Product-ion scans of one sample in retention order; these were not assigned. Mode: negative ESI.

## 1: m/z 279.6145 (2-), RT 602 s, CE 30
mz <- c(463.2717, 462.2686, 279.6143, 96.9600, 79.9573)
intensity <- c(5, 20, 100, 38, 1)

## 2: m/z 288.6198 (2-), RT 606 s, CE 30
mz <- c(480.2810, 296.8630, 288.6194, 176.0858, 176.0707, 96.9599, 96.5694, 77.1316, 70.6211, 64.5330)
intensity <- c(11, 2, 100, 2, 2, 18, 2, 2, 2, 2)

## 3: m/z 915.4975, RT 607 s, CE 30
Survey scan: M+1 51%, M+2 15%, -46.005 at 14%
mz <- c(843.5791, 772.6268, 648.3384, 550.7040, 244.2784)
intensity <- c(52, 100, 57, 52, 45)

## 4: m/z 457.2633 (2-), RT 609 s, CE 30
mz <- c(739.4976, 721.4908, 457.2634, 448.2563, 128.0353, 113.0242, 97.4389, 85.0295, 75.0087, 68.0087)
intensity <- c(9, 5, 100, 6, 7, 10, 4, 13, 17, 5)

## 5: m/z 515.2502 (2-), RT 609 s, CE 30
mz <- c(781.4594, 649.3922, 492.7483, 492.2473, 471.7461, 471.2426, 122.9756, 113.0242, 96.9599, 85.0298)
intensity <- c(13, 10, 30, 100, 10, 21, 25, 10, 16, 11)

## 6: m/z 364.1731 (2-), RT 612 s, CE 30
mz <- c(653.3307, 554.3210, 553.3202, 364.1726, 335.2225, 113.0244, 97.4391, 85.0294, 75.0088, 68.2784)
intensity <- c(3, 4, 16, 100, 3, 5, 6, 11, 15, 9)

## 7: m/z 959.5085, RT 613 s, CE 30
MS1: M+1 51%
mz <- c(772.6816, 770.6086, 478.6852, 377.1649, 353.3594, 273.9578, 246.1367, 160.1545, 152.8260)
intensity <- c(100, 56, 56, 51, 60, 50, 46, 52, 54)

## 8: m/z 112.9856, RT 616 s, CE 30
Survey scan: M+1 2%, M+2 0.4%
mz <- c(93.1470, 81.2339, 74.2596, 65.9225, 64.4711, 58.9370)
intensity <- c(89, 88, 94, 100, 86, 77)

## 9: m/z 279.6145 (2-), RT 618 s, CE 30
mz <- c(463.2702, 462.2686, 279.6140, 96.9599, 79.9575, 68.6833, 68.6796)
intensity <- c(6, 19, 100, 36, 2, 2, 1)

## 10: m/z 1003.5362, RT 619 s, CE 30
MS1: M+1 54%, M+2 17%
mz <- c(890.9805, 842.0543, 756.2014, 630.4462, 176.9847)
intensity <- c(96, 100, 94, 96, 86)

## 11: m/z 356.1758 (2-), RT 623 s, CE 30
mz <- c(637.3380, 538.3284, 537.3249, 356.1751, 113.0244, 96.9596, 95.0139, 85.0295, 75.0087, 57.0345)
intensity <- c(2, 6, 22, 100, 5, 2, 2, 10, 13, 2)

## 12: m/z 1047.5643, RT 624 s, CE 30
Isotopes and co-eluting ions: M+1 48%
mz <- c(772.0381, 534.6086, 333.0131, 223.2240, 152.1511)
intensity <- c(67, 56, 57, 100, 48)

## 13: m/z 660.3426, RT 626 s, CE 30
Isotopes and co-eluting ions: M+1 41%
mz <- c(660.3428, 498.2905, 165.0865, 73.3748, 73.3702)
intensity <- c(100, 4, 1, 5, 2)

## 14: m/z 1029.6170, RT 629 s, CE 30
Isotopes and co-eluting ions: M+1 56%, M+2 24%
mz <- c(515.2881, 514.2848)
intensity <- c(14, 100)

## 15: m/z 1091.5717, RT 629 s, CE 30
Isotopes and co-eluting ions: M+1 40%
mz <- c(772.1661, 527.9629, 186.8073, 132.0243, 127.1137, 112.0305)
intensity <- c(97, 100, 84, 77, 82, 67)

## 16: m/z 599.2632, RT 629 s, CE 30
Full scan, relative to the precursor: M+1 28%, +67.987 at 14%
mz <- c(599.2585, 515.2875, 514.2850, 61.9884)
intensity <- c(57, 15, 100, 5)

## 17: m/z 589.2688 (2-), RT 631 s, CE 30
mz <- c(1134.5519, 1133.5616, 851.4922, 772.5792, 724.1405, 647.3800, 471.3451, 413.2182, 113.0244, 97.4421)
intensity <- c(48, 100, 19, 16, 15, 32, 16, 31, 34, 47)

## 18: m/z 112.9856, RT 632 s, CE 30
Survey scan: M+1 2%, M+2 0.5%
mz <- c(85.1719, 76.7071)
intensity <- c(100, 90)

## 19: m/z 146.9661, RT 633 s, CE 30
mz <- c(123.9458, 102.9486, 87.9253, 61.9884)
intensity <- c(5, 13, 5, 100)

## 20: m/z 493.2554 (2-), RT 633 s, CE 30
mz <- c(779.4810, 471.2545, 470.7534, 470.2520, 113.0243, 101.0245, 85.0293, 75.0086, 73.0294, 71.0137)
intensity <- c(13, 5, 45, 100, 12, 11, 10, 6, 5, 10)

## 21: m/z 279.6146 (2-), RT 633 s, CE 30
mz <- c(463.2725, 462.2694, 279.6144, 240.5808, 97.4421, 97.4371, 96.9600, 70.7276, 68.6835, 55.3505)
intensity <- c(5, 14, 100, 1, 2, 2, 34, 1, 5, 1)

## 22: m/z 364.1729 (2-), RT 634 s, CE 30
mz <- c(653.3345, 554.3248, 553.3212, 519.3154, 364.1731, 113.0243, 112.0164, 87.0087, 85.0295, 75.0087)
intensity <- c(3, 4, 14, 4, 100, 5, 4, 2, 8, 13)

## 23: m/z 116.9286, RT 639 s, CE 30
mz <- c(97.4397, 55.4167)
intensity <- c(100, 84)

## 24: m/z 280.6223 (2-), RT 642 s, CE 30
mz <- c(465.2824, 464.2816, 463.2742, 285.5663, 282.2254, 280.6220, 181.8925, 96.9600, 76.2061, 68.4123)
intensity <- c(2, 13, 4, 2, 2, 100, 2, 30, 2, 2)

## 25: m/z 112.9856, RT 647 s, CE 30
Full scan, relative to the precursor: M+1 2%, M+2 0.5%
mz <- c(111.3099, 99.4150, 91.9020, 82.3395, 61.2415, 59.9694)
intensity <- c(79, 100, 83, 83, 78, 89)

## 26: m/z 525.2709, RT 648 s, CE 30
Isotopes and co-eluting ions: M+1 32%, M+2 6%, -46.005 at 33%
mz <- c(480.2691, 479.2649, 479.1957, 317.2134, 301.2181)
intensity <- c(11, 100, 5, 13, 4)

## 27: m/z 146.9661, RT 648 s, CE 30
mz <- c(102.9487, 87.9253, 61.9884)
intensity <- c(9, 4, 100)

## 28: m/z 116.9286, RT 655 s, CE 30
mz <- c(110.5727, 99.4667, 76.5315, 65.9922, 59.2205)
intensity <- c(87, 84, 82, 100, 89)

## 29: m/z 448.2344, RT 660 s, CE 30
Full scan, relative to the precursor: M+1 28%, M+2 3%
mz <- c(448.2329, 354.9229, 333.2055, 331.1921, 305.2155, 243.8946, 156.0792, 84.0091, 68.0300)
intensity <- c(4, 3, 15, 9, 4, 3, 3, 100, 23)

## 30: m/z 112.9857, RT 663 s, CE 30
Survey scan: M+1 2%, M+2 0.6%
mz <- c(97.4431, 97.4368, 91.7212, 78.9438, 69.4620, 68.0963, 51.1488)
intensity <- c(32, 38, 19, 17, 17, 100, 19)

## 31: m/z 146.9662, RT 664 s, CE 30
mz <- c(123.9468, 102.9489, 87.9255, 61.9884)
intensity <- c(3, 16, 3, 100)

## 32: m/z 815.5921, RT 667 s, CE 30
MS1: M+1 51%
mz <- c(408.2838, 407.2802)
intensity <- c(16, 100)

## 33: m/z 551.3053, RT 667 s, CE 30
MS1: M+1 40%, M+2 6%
mz <- c(551.3055, 506.2056, 461.2034, 445.9169, 286.8392, 96.9598)
intensity <- c(100, 1, 2, 1, 1, 3)

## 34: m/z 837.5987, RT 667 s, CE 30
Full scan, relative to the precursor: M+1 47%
mz <- c(837.5983, 527.3733, 429.2087, 429.1500, 408.2847, 407.2804, 157.0028, 93.0649, 93.0596, 60.9980)
intensity <- c(100, 4, 5, 5, 12, 69, 4, 8, 5, 4)

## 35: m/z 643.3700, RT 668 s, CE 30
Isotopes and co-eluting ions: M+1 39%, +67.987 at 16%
mz <- c(643.3740, 276.9630, 195.0385, 113.0243, 85.0294, 79.9580)
intensity <- c(100, 12, 10, 11, 13, 10)

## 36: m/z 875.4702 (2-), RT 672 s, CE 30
mz <- c(1281.6095, 1280.5931, 1279.5934, 772.6854, 631.3867, 473.2451, 472.2452, 471.3100, 471.2427, 423.8732)
intensity <- c(8, 26, 37, 5, 10, 4, 22, 5, 100, 3)

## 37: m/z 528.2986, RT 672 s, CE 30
mz <- c(449.3102, 448.3067, 386.3066, 96.9600, 74.0247)
intensity <- c(11, 100, 4, 29, 48)

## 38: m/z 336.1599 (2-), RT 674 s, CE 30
mz <- c(498.2943, 497.2947, 336.1596, 113.0241, 97.4414, 96.9600, 85.0295, 75.0088, 68.3908, 57.0344)
intensity <- c(4, 16, 100, 6, 5, 31, 12, 15, 5, 4)

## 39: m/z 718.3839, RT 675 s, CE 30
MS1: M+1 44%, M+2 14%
mz <- c(718.3841, 555.0871, 496.4241, 284.9465, 267.1571, 223.1418, 80.9803)
intensity <- c(100, 3, 4, 3, 3, 3, 3)

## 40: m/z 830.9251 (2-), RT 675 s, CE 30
mz <- c(1135.5743, 1134.5685, 1133.5573, 851.4949, 530.2649, 529.2702, 528.2640, 471.2451, 449.3105, 448.3072)
intensity <- c(11, 28, 67, 6, 6, 16, 100, 6, 12, 48)

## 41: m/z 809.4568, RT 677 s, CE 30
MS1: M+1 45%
mz <- c(809.4553, 486.3307, 485.3269, 323.0989)
intensity <- c(32, 19, 100, 4)

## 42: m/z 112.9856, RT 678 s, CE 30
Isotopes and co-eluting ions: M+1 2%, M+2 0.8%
mz <- c(97.4388, 67.8473, 65.4193, 58.9610, 56.5100, 52.4165)
intensity <- c(49, 100, 10, 10, 11, 11)

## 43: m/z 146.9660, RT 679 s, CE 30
mz <- c(102.9487, 90.9335, 87.9252, 61.9884)
intensity <- c(15, 3, 4, 100)

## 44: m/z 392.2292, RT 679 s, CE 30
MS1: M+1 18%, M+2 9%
mz <- c(61.9883)
intensity <- c(100)

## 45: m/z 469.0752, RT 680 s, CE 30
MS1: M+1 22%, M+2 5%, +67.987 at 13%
mz <- c(469.0754, 423.2793, 402.0918, 401.0876, 379.0436, 357.0601, 313.0719, 225.0561, 181.0659, 121.0294)
intensity <- c(16, 4, 6, 94, 7, 12, 50, 8, 7, 100)

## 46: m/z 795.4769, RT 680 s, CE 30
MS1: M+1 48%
mz <- c(795.4769, 747.9111, 75.0086)
intensity <- c(100, 4, 7)

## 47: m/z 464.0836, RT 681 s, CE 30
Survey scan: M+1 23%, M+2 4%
mz <- c(420.1913, 404.2664, 401.0901, 376.2041, 348.1729, 253.1346, 152.9966, 121.0292, 96.9600, 61.9884)
intensity <- c(17, 3, 7, 5, 4, 9, 5, 4, 5, 100)

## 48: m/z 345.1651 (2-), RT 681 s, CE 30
mz <- c(615.3206, 516.3088, 515.3068, 345.1650, 330.0383, 97.4418, 96.9601, 85.0294, 75.0088, 67.9571)
intensity <- c(5, 4, 16, 100, 3, 5, 9, 11, 13, 8)

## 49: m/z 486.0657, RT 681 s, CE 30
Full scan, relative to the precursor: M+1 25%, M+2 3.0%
mz <- c(486.0661, 401.0879, 357.0627, 313.0719, 121.0295, 96.9601, 61.9884, 54.0095)
intensity <- c(56, 22, 3, 20, 39, 52, 100, 4)

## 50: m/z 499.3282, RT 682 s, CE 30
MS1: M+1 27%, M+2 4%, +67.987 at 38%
mz <- c(499.3311, 453.3246, 401.0866, 96.9695, 78.9590, 77.9062, 68.0719)
intensity <- c(100, 13, 6, 7, 4, 5, 4)

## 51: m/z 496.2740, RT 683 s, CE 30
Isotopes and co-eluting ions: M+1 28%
mz <- c(496.2736, 429.8063, 266.0184, 146.3801, 97.4376, 74.5941, 68.2487, 68.2448, 55.1439, 52.8373)
intensity <- c(100, 2, 1, 1, 4, 1, 7, 3, 6, 1)

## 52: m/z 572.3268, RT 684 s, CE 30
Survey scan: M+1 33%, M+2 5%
mz <- c(572.3265, 367.7088, 244.8595, 234.1151, 152.0025, 124.0074, 67.9172, 67.9133)
intensity <- c(100, 1, 1, 1, 5, 6, 6, 2)

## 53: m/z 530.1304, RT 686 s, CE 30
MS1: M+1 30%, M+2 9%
mz <- c(353.6516, 286.8855, 140.1784, 84.0091, 67.9669, 61.9878)
intensity <- c(13, 15, 12, 94, 100, 13)

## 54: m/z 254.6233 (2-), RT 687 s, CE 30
mz <- c(436.2234, 435.2210, 254.6230, 96.9600, 74.0248, 68.3168)
intensity <- c(9, 44, 100, 49, 97, 4)

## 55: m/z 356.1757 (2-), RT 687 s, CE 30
mz <- c(637.3401, 538.3293, 537.3254, 536.3135, 356.1754, 267.6535, 113.0244, 85.0295, 75.0087, 59.0139)
intensity <- c(4, 5, 16, 4, 100, 4, 6, 9, 18, 2)

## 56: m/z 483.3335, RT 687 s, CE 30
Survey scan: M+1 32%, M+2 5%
mz <- c(454.3098, 416.3414, 410.2702, 352.2240, 255.2331, 236.8986, 174.0255, 165.7997)
intensity <- c(46, 41, 42, 36, 100, 37, 40, 35)

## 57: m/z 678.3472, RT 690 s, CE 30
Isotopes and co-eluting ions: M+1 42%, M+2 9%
mz <- c(632.3389, 610.3575, 452.2773, 373.3237, 353.9178, 350.7420, 194.9623, 93.9065, 74.0248, 50.9872)
intensity <- c(96, 100, 95, 16, 17, 17, 20, 16, 35, 15)

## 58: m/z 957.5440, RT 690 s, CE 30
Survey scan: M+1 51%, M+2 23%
mz <- c(957.5433, 771.9904, 409.2859, 378.2383, 187.0413, 113.0248, 100.0310, 85.0294, 75.0086)
intensity <- c(100, 5, 5, 5, 5, 10, 4, 5, 9)

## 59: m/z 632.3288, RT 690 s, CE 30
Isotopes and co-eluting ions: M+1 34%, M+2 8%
mz <- c(61.9884)
intensity <- c(100)

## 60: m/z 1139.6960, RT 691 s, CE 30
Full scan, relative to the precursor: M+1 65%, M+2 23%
mz <- c(570.3363, 569.3329, 389.2697)
intensity <- c(9, 100, 6)

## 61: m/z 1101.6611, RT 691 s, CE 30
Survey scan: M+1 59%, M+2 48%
mz <- c(532.3033, 531.2999, 96.9601)
intensity <- c(10, 100, 6)

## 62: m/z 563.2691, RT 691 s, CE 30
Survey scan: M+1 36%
mz <- c(563.2686, 348.8506, 193.1718, 96.9597, 67.9371, 67.9329)
intensity <- c(100, 2, 2, 7, 10, 9)

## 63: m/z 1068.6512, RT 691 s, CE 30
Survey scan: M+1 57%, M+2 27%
mz <- c(499.2926, 498.2893)
intensity <- c(8, 100)

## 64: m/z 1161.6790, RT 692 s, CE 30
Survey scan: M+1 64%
mz <- c(1161.6760, 1063.4468, 772.5196, 702.5005, 591.3171, 569.3323, 498.2881, 429.2625, 411.2535, 187.0690)
intensity <- c(100, 15, 18, 15, 80, 35, 19, 30, 22, 15)

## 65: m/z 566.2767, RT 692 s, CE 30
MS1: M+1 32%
mz <- c(566.2772, 499.2932, 498.2898)
intensity <- c(18, 11, 100)

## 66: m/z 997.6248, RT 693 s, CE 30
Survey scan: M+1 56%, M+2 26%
mz <- c(499.2932, 498.2898)
intensity <- c(13, 100)

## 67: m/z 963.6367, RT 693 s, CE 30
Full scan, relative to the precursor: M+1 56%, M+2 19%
mz <- c(499.2932, 498.2899)
intensity <- c(14, 100)

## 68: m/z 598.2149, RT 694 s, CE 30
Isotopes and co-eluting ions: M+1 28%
mz <- c(598.2110, 553.2120, 552.2073, 283.2648, 241.0137, 152.9959, 116.9282, 67.9696, 61.9883, 55.9467)
intensity <- c(23, 14, 100, 31, 14, 22, 11, 68, 10, 10)

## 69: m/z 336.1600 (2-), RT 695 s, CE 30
mz <- c(498.3000, 497.2921, 479.2838, 336.1596, 190.9290, 146.9388, 113.0243, 96.9599, 85.0293, 75.0087)
intensity <- c(5, 16, 6, 100, 5, 8, 6, 26, 10, 16)

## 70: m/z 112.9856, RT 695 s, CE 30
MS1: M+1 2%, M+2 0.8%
mz <- c(90.1907, 88.4145, 67.1192, 58.9842, 58.0247, 54.7240)
intensity <- c(80, 85, 97, 100, 84, 77)

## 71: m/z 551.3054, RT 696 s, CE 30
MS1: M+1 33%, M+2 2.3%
mz <- c(551.3051, 521.2585, 96.9600)
intensity <- c(100, 1, 3)

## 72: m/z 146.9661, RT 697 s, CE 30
mz <- c(123.9463, 102.9486, 90.9334, 87.9254, 61.9883, 58.9589)
intensity <- c(8, 30, 5, 12, 100, 5)

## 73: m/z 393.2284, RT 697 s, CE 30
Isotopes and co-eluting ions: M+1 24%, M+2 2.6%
mz <- c(393.2309, 346.1701, 338.0806, 267.2162, 199.1633, 132.9812)
intensity <- c(100, 16, 15, 14, 16, 14)

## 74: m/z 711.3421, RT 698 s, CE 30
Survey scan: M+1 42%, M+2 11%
mz <- c(711.3417, 536.3134, 535.3102, 535.2271, 437.3424, 113.0246, 96.9600, 79.0417)
intensity <- c(100, 9, 74, 2, 13, 3, 13, 5)

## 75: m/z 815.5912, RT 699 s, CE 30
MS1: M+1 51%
mz <- c(815.5903, 408.2834, 407.2798)
intensity <- c(4, 15, 100)

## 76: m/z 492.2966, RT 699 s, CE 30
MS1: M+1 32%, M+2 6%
mz <- c(152.9960, 84.0090, 78.9590, 61.9884)
intensity <- c(3, 100, 4, 30)

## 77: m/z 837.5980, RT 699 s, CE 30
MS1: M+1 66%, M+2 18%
mz <- c(837.5992, 772.6226, 733.8342, 408.2832, 407.2799, 301.7101, 254.7306, 97.0846, 93.0648)
intensity <- c(100, 6, 6, 15, 93, 5, 6, 4, 7)

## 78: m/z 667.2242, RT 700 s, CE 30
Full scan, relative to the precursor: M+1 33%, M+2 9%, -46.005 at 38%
mz <- c(544.9265, 380.2897, 324.0021, 194.8725, 164.0439, 152.1472, 121.0295, 61.9541)
intensity <- c(100, 67, 61, 65, 61, 70, 68, 55)

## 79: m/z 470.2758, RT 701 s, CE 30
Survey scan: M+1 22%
mz <- c(403.7098, 378.2131, 171.0082, 96.9600, 78.9591, 61.9883)
intensity <- c(6, 8, 8, 100, 20, 70)

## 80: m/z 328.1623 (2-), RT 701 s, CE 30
mz <- c(581.3143, 482.3028, 481.2974, 328.1622, 113.0245, 97.4420, 96.9600, 85.0293, 75.0087, 67.7795)
intensity <- c(6, 7, 20, 100, 6, 7, 42, 16, 28, 18)

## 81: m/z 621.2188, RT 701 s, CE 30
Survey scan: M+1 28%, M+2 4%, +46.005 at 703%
mz <- c(621.2159, 469.3392, 359.9959, 181.0660, 162.8528, 141.1201, 121.0294, 68.1013, 59.0137)
intensity <- c(59, 3, 3, 4, 3, 3, 100, 18, 4)

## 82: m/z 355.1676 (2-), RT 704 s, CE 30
mz <- c(536.3121, 535.3096, 355.1661, 267.6527, 267.1516, 113.0243, 99.0085, 85.0296, 71.0139, 59.0138)
intensity <- c(34, 100, 44, 25, 69, 52, 11, 28, 14, 15)

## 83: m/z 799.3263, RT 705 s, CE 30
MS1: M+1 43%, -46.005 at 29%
mz <- c(324.9207, 281.7188, 121.0295, 113.9597, 91.0366)
intensity <- c(29, 28, 100, 30, 28)

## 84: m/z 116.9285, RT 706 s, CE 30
mz <- c(102.0341, 97.1789, 88.6619, 82.7122, 60.1665, 52.6289)
intensity <- c(99, 100, 72, 79, 84, 74)

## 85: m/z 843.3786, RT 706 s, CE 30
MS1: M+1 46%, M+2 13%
mz <- c(772.6584, 609.0646, 563.3217, 408.9199, 355.9334, 253.8354, 121.0295, 114.8827)
intensity <- c(100, 73, 57, 61, 58, 60, 93, 62)

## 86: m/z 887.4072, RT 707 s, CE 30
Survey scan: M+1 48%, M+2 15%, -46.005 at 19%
mz <- c(789.3922, 725.1101, 482.9713, 121.0294, 65.9284)
intensity <- c(78, 100, 96, 75, 65)

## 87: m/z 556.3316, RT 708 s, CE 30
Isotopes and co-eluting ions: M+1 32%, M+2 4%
mz <- c(556.3313, 61.9289)
intensity <- c(100, 1)

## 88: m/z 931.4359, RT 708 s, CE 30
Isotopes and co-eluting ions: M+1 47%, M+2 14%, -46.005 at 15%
mz <- c(654.6142, 419.2321, 260.9642, 252.8746, 171.9856, 126.0926, 121.0293)
intensity <- c(69, 63, 56, 56, 59, 55, 100)

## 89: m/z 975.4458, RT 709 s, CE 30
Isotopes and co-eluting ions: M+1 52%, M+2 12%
mz <- c(772.6287, 638.8443, 549.0817, 474.4035, 289.1294, 140.9978, 121.0297, 111.1126)
intensity <- c(100, 70, 71, 60, 62, 62, 75, 64)

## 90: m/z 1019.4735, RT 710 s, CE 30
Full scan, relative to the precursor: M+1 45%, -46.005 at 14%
mz <- c(1019.4781, 941.6758, 615.1612, 410.8806, 392.3346, 154.9406, 121.0295, 98.9451, 73.9515)
intensity <- c(85, 50, 60, 49, 53, 41, 100, 48, 44)

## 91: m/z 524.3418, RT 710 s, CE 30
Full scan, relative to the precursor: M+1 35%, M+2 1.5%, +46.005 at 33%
mz <- c(524.3434, 446.9479, 438.3124, 437.3095, 437.2518, 153.0078, 152.9964, 96.9601, 78.9589)
intensity <- c(100, 3, 6, 85, 6, 3, 13, 4, 4)

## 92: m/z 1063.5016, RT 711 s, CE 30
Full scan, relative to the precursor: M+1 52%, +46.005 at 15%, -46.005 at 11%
mz <- c(728.0446, 686.3417, 511.9467, 237.1211, 214.9054, 128.1173, 121.0297, 86.9185, 78.1027)
intensity <- c(86, 93, 100, 73, 78, 68, 72, 86, 69)

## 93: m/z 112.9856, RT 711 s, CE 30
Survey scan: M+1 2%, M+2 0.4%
mz <- c(84.5498, 50.5943)
intensity <- c(90, 100)

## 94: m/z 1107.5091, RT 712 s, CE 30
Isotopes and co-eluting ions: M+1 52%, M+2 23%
mz <- c(604.6962, 418.2702, 319.8271, 309.7402, 259.9425, 223.9493, 114.1046)
intensity <- c(100, 98, 85, 86, 92, 82, 83)

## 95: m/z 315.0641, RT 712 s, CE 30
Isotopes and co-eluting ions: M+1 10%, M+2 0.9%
mz <- c(315.0637, 275.0508, 255.0440, 235.0387, 223.0289, 215.0325, 195.0261, 175.0196, 151.0366, 131.0302)
intensity <- c(19, 58, 66, 96, 12, 98, 100, 57, 69, 14)

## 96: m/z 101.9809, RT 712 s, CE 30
mz <- c(97.4400, 77.0626, 68.1814)
intensity <- c(60, 16, 100)

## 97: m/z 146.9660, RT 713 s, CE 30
mz <- c(123.9466, 102.9488, 90.9335, 87.9253, 61.9884, 58.9589)
intensity <- c(9, 40, 3, 16, 100, 5)

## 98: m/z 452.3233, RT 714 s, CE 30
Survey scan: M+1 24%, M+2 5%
mz <- c(452.3269, 407.2773, 406.2684, 362.2913, 182.9377)
intensity <- c(29, 90, 100, 38, 16)

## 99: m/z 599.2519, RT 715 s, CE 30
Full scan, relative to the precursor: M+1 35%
mz <- c(315.0496, 302.1227, 301.1192, 283.2641, 257.1298, 241.0979, 241.0120, 214.1235, 152.9958, 78.9590)
intensity <- c(9, 7, 100, 51, 50, 14, 26, 15, 39, 14)

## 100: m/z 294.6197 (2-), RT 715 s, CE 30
mz <- c(383.0522, 361.2239, 360.2213, 294.6194, 264.3177, 230.0208, 229.0174, 165.0554, 149.0609, 79.9574)
intensity <- c(1, 5, 27, 100, 1, 1, 12, 1, 8, 23)

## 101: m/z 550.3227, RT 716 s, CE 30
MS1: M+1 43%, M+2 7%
mz <- c(550.3165, 504.3391, 429.3010, 365.2844, 120.0124, 113.0246, 85.0294, 75.0086, 71.0137, 68.1019)
intensity <- c(62, 8, 17, 3, 100, 3, 3, 6, 3, 7)

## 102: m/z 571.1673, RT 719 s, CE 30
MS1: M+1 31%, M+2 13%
mz <- c(571.1687, 543.1740, 526.1649, 525.1613, 491.2092, 180.8904, 152.8948, 116.9284, 115.9208, 96.9599)
intensity <- c(22, 4, 12, 100, 4, 14, 17, 13, 4, 8)

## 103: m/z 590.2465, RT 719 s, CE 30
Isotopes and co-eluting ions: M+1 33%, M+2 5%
mz <- c(511.2926, 510.2890, 360.2221)
intensity <- c(9, 100, 14)

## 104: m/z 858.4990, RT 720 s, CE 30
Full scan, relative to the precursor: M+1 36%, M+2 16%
mz <- c(796.4849, 795.4773, 739.8011, 193.0173, 89.0233, 71.0137, 61.9884)
intensity <- c(36, 100, 8, 6, 6, 6, 34)

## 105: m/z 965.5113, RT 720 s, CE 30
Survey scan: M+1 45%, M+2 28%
mz <- c(965.5132, 735.1418, 631.5383, 607.1564, 493.2210, 486.3259, 472.2491, 471.2418, 133.1558, 96.9599)
intensity <- c(79, 15, 12, 13, 18, 11, 16, 100, 11, 43)

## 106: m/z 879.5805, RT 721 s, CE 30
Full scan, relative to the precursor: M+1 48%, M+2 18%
mz <- c(795.4739, 472.2455, 471.3106, 471.2416, 96.9600)
intensity <- c(6, 15, 4, 100, 17)

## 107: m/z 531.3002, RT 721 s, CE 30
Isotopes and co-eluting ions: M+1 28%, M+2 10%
mz <- c(531.2995, 345.7615, 342.7703, 312.2929, 96.9603, 68.0031, 67.9990, 59.0357, 59.0332)
intensity <- c(100, 2, 2, 3, 3, 8, 11, 6, 2)

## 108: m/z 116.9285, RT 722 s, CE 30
mz <- c(105.5649, 94.4864, 82.7314, 79.2353, 77.8255, 53.8472)
intensity <- c(89, 99, 77, 100, 86, 79)

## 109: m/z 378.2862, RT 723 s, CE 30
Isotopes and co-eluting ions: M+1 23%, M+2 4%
mz <- c(356.1314, 167.7129, 126.4045, 116.4548, 97.4401, 75.6417, 68.2338, 68.1631, 65.8971, 53.2381)
intensity <- c(42, 18, 16, 16, 55, 15, 100, 17, 15, 17)

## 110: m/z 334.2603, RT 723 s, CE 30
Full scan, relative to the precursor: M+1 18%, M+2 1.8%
mz <- c(261.2921, 233.2084, 166.9462, 66.0048)
intensity <- c(91, 100, 94, 82)

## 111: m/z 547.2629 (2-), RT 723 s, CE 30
mz <- c(796.4805, 795.4771, 547.2584, 524.2693, 299.0713, 253.0831, 209.0562, 181.0623, 137.0357, 88.0405)
intensity <- c(32, 100, 41, 30, 26, 40, 27, 20, 39, 16)

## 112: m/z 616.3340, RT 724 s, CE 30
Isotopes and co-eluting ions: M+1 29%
mz <- c(61.9883)
intensity <- c(100)

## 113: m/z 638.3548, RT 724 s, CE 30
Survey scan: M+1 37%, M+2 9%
mz <- c(554.3431, 553.3384, 84.0090, 61.9884)
intensity <- c(5, 38, 100, 11)

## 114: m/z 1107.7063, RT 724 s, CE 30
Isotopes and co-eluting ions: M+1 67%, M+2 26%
mz <- c(554.3417, 553.3386, 373.2749)
intensity <- c(8, 100, 4)

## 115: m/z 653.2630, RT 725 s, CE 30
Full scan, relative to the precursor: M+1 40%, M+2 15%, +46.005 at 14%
mz <- c(653.2643, 608.2601, 607.4033, 607.2574, 463.2150, 116.9287)
intensity <- c(6, 15, 3, 100, 4, 3)

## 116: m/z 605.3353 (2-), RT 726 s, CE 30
mz <- c(525.3075, 517.3535, 474.3708, 473.3640, 328.1627, 131.0348, 101.0242, 99.0085, 97.4417, 85.0294)
intensity <- c(6, 6, 4, 29, 9, 100, 37, 4, 12, 14)

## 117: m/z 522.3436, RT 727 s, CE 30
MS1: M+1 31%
mz <- c(522.3495, 295.2645, 281.8753, 152.9958, 145.8513, 135.0454, 129.8631, 84.0090, 78.9588, 53.0068)
intensity <- c(53, 100, 17, 31, 16, 12, 19, 44, 18, 14)

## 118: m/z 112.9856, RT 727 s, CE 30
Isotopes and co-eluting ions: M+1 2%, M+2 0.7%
mz <- c(93.0996, 75.2549, 75.0692, 58.9131)
intensity <- c(100, 99, 94, 97)

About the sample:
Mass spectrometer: Thermo Scientific Q Exactive Plus
